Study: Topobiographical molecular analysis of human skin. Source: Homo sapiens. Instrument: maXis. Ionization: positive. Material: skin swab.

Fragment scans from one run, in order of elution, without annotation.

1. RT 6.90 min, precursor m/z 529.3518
260.129	8
275.198	81
276.201	16
277.203	7
297.233	7
313.217	14
319.190	7
339.186	7
355.228	13
397.272	28
413.263	19
414.269	13
453.295	7
454.307	11
509.404	12
527.342	23
527.436	13
529.349	100

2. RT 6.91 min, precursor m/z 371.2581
105.068	4
135.119	5
177.000	5
191.179	5
226.101	5
231.992	5
245.062	5
245.230	6
254.244	5
263.231	8
270.103	5
305.144	5
324.326	5
337.271	7
368.434	6
369.235	5
369.391	13
371.254	100

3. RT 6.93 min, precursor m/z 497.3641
129.071	6
149.130	5
179.017	7
181.092	8
195.086	5
206.197	5
233.180	5
240.132	5
243.139	7
271.225	6
272.231	6
279.153	6
311.299	9
371.299	6
416.317	6
430.076	5
495.338	7
497.359	100

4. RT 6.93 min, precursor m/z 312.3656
92.054	5
97.098	6
105.033	12
111.046	6
139.109	5
193.092	6
210.041	6
223.079	6
238.235	5
245.747	6
251.196	7
267.160	7
273.182	11
275.224	6
275.270	6
281.183	6
303.172	6
312.362	100

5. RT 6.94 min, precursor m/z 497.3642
145.072	2
164.111	3
199.147	2
221.153	4
247.202	3
266.212	2
267.159	4
273.137	3
273.178	5
282.191	3
285.174	7
285.278	2
303.182	7
358.692	3
380.306	5
484.491	3
495.347	15
497.358	100

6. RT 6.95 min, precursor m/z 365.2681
98.967	8
131.002	19
184.987	8
213.054	8
215.061	9
285.139	22
301.143	12
303.147	23
304.167	15
319.158	9
321.158	26
337.165	13
339.166	24
340.171	13
342.165	12
344.170	19
363.266	13
365.265	100

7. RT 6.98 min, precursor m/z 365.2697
95.052	4
126.968	3
152.998	3
153.064	3
169.007	4
174.991	5
210.130	3
243.102	4
243.152	4
285.136	8
301.145	5
303.146	9
304.151	4
321.154	8
339.168	10
344.172	6
363.269	5
365.265	100

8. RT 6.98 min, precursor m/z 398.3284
95.085	13
109.101	19
119.081	15
123.118	22
137.131	15
149.135	14
161.134	12
165.127	13
175.146	18
191.180	19
193.153	14
207.174	19
221.189	13
233.190	13
271.240	32
289.250	100
290.256	26
381.298	14

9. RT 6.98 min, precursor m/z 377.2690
103.051	10
109.062	6
120.080	20
121.077	7
125.095	6
137.065	6
157.102	6
166.090	16
187.070	6
287.202	6
318.118	6
328.232	6
330.147	6
333.210	6
371.172	6
374.314	7
375.276	7
377.265	100

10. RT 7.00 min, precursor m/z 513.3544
143.105	5
153.091	5
207.962	4
279.160	4
348.219	5
356.253	5
371.253	11
372.252	4
397.272	9
398.277	4
420.326	5
428.395	5
455.312	9
466.153	5
479.315	4
498.383	4
511.335	14
513.353	100

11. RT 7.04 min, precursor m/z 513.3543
174.899	6
216.121	7
297.215	6
341.206	6
352.130	6
354.252	6
355.262	10
357.278	7
372.261	6
374.282	7
397.270	16
398.276	13
399.279	7
455.311	7
479.342	6
495.339	9
511.340	28
513.354	100

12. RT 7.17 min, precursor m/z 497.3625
95.089	16
111.078	8
121.101	14
189.016	7
219.214	11
237.222	27
238.226	10
245.165	7
255.229	12
261.240	18
287.260	10
350.229	10
368.259	8
427.204	10
461.439	7
479.363	7
495.349	14
497.361	100
